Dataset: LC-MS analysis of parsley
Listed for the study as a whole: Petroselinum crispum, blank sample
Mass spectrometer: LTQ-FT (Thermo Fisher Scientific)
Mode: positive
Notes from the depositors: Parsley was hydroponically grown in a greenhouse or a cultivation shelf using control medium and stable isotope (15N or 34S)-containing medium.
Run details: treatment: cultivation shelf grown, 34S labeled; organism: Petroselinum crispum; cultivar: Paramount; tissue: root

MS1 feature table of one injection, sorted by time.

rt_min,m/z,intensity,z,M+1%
26.09,370.113,2.8e4,1,12
26.18,594.167,1.8e4,1,14
26.27,496.165,8.6e4,1,15
26.27,416.176,7.6e4,1,12
26.27,610.170,6.5e4,1,20
26.42,553.150,1.9e4,1,17
26.61,241.054,2.6e4,1,6
26.71,352.086,4.1e4,1,10
26.76,241.054,1.9e4,1,9
26.95,370.113,4.8e4,1,13
26.95,537.181,2.6e4,1,19
27.05,553.149,3.6e4,1,17
27.05,328.196,1.8e4,1,11
27.14,352.086,3.4e4,1,9
27.29,495.110,5.8e4,1,13
27.29,411.113,5.0e4,1,14
27.29,502.213,3.7e4,1,15
27.29,393.103,1.7e4,1,11
27.39,312.129,2.0e4,1,9
27.43,460.239,3.0e4,1,15
27.58,537.182,3.9e4,1,18
27.62,320.134,2.2e4,-,-
27.62,407.082,1.8e4,1,13
27.67,425.093,6.3e4,1,10
27.67,480.172,2.1e4,1,16
27.71,393.116,6.1e4,1,10
27.71,377.142,2.1e4,-,-
27.71,731.295,1.8e4,1,24
27.71,747.270,1.8e4,-,-
27.76,373.190,6.0e4,1,8
27.76,295.103,4.0e4,1,8
27.76,762.225,1.9e4,1,22
27.80,411.114,7.1e4,1,10
27.80,502.214,2.7e4,1,12
27.80,495.111,2.7e4,1,10
27.80,666.282,2.1e4,1,14
27.84,622.235,2.7e4,1,21
27.84,393.103,1.7e4,1,12
27.89,460.239,4.7e4,1,12
28.06,515.763,3.6e4,2,45
28.11,527.107,4.0e4,1,11
28.11,692.840,1.6e4,2,48
28.15,393.116,8.4e4,1,10
28.15,488.162,7.5e4,1,11
28.15,472.119,6.6e4,1,12
28.15,295.103,6.4e4,1,6
28.15,762.225,4.7e4,1,23
28.15,559.197,4.6e4,2,41
28.15,425.093,4.3e4,1,12
28.15,731.296,3.9e4,1,20
28.15,408.072,3.4e4,1,11
28.15,747.270,3.4e4,-,-
28.15,615.172,3.1e4,-,-
28.15,377.142,2.8e4,1,13
28.15,265.092,2.2e4,-,-
28.15,736.273,2.1e4,2,55
28.15,382.120,2.1e4,-,-
28.15,487.203,2.1e4,1,14
28.15,355.160,1.7e4,1,9
28.19,636.215,1.7e4,1,20
28.32,320.134,3.2e4,1,9
28.36,468.186,1.0e5,1,20
28.36,511.142,8.5e4,1,15
28.36,490.212,6.6e4,1,16
28.36,638.264,6.3e4,1,22
28.36,495.168,5.1e4,1,12
28.36,473.186,3.9e4,1,15
28.36,518.244,2.5e4,1,15
28.61,382.171,3.7e4,-,-
28.61,308.657,2.3e4,2,25
28.65,455.705,2.2e4,2,40
28.69,589.196,6.6e4,1,18
28.69,340.160,4.2e4,1,9
28.69,606.223,3.3e4,1,20
28.69,525.145,2.7e4,1,21
28.69,497.113,2.2e4,1,14
28.69,333.058,1.8e4,1,8
28.69,543.155,1.7e4,1,19
28.69,457.191,1.7e4,1,17
28.73,490.213,4.8e4,1,13
28.73,473.186,3.2e4,1,14
28.73,776.165,3.0e4,1,19
28.73,627.153,1.8e4,1,19
28.77,511.142,2.1e4,1,18
28.81,638.264,7.5e4,1,22
28.85,520.238,1.1e5,1,19
28.85,460.172,2.4e4,-,-
28.89,166.086,4.4e4,1,9
28.89,550.249,4.0e4,1,20
28.89,508.202,1.6e4,1,24
28.93,547.249,6.6e4,1,20
28.93,166.086,2.8e4,1,15
28.97,482.201,6.9e4,1,19
28.97,382.170,2.8e4,1,16
28.97,518.223,2.5e4,1,21
29.05,600.228,4.8e4,1,23
29.09,432.150,2.9e4,1,14
29.09,340.160,2.5e4,-,-
29.14,312.129,9.1e4,1,8
29.14,776.165,2.2e4,1,25
29.18,589.197,4.2e4,1,17
29.18,455.705,3.1e4,2,32
29.18,277.092,2.7e4,1,9
29.18,602.752,1.6e4,2,41
29.49,432.150,3.8e4,1,15
29.59,532.223,2.5e4,1,17
29.68,450.160,4.4e4,1,12
29.68,533.058,1.8e4,1,15
29.73,510.107,2.5e4,1,16
29.73,396.124,1.7e4,1,12
29.97,461.210,2.4e4,1,14
30.06,450.160,3.7e4,1,15
30.10,510.107,1.7e4,1,18
30.31,494.187,3.4e4,1,15
30.31,517.119,1.9e4,1,16
30.46,324.207,1.8e4,-,-
30.51,348.129,2.2e4,1,9
30.66,339.092,2.1e4,1,10
30.85,342.212,3.2e4,1,10
30.94,339.092,2.3e4,-,-
31.04,467.152,9.3e4,1,15
31.04,451.179,2.8e4,1,12
31.08,353.134,2.5e4,1,11
31.08,504.208,1.7e4,1,20
31.23,480.171,3.9e4,1,13
31.23,502.177,3.5e4,1,12
31.23,480.109,1.7e4,1,12
31.38,623.182,1.9e4,1,18
31.43,324.207,1.8e4,-,-
31.54,972.291,3.8e4,1,32
31.54,425.093,2.1e4,-,-
31.58,582.166,8.2e4,1,21
31.58,547.130,2.5e4,1,17
31.68,474.173,6.1e4,1,18
31.73,410.139,4.3e4,1,11
31.78,464.176,2.2e4,1,13
31.83,480.220,4.3e4,1,16
31.89,439.208,1.7e4,-,-
31.94,394.133,4.3e4,1,13
31.99,394.244,2.2e4,1,14
31.99,366.212,2.1e4,1,10
32.04,392.228,4.9e4,1,14
32.14,324.207,1.8e4,-,-
32.19,663.240,2.2e4,1,24
32.19,439.208,2.0e4,1,12
32.24,520.166,2.9e4,1,16
32.34,300.093,5.6e4,1,7
32.39,353.134,2.6e4,1,10
32.44,486.161,4.1e4,1,15
32.44,471.208,1.8e4,1,12
32.49,324.207,1.8e4,-,-
32.58,442.192,5.0e4,1,13
32.63,611.161,1.9e4,1,22
32.68,525.218,3.2e4,1,14
32.73,309.164,6.4e4,1,10
32.73,297.181,2.5e4,1,11
32.78,875.890,1.6e4,2,75
33.02,468.234,5.3e4,1,17
33.02,753.293,1.6e4,1,26
33.07,326.145,3.3e4,1,8
33.07,501.101,2.0e4,-,-
33.11,480.171,9.5e4,1,16
33.11,463.145,1.7e4,1,12
33.16,575.197,1.0e5,1,23
33.16,610.234,3.0e4,1,16
33.21,667.235,4.4e4,1,25
33.21,450.197,3.8e4,1,13
33.26,205.097,3.1e4,-,-
33.26,637.261,2.8e4,1,23
33.26,576.214,1.6e4,1,14
33.30,567.255,6.3e4,1,24
33.30,624.176,1.8e4,1,19
33.40,535.192,3.3e4,1,23
33.40,797.297,2.8e4,1,28
33.49,623.208,3.7e4,1,24
33.57,188.071,2.6e4,1,8
33.61,409.187,3.6e4,1,18
33.65,655.270,8.7e4,1,23
33.65,591.202,4.6e4,1,21
33.65,687.333,3.0e4,1,27
33.65,817.266,2.7e4,1,33
33.65,609.193,1.6e4,1,26
33.69,254.066,3.7e4,-,-
33.69,649.297,2.7e4,1,27
33.77,573.266,1.6e4,1,27
33.86,339.093,3.2e4,-,-
33.86,725.242,1.8e4,1,24
33.90,613.177,1.1e5,1,25
33.90,595.167,3.7e4,1,17
33.95,538.177,1.0e5,1,17
33.95,389.108,5.0e4,1,13
33.95,406.135,3.8e4,1,11
33.95,353.087,3.5e4,1,12
33.95,485.130,3.1e4,1,15
34.04,254.066,6.5e4,1,8
34.04,416.119,6.4e4,1,12
34.12,492.209,4.7e4,1,13
34.12,339.093,4.0e4,1,7
34.12,485.107,3.4e4,1,12
34.12,893.295,3.0e4,1,27
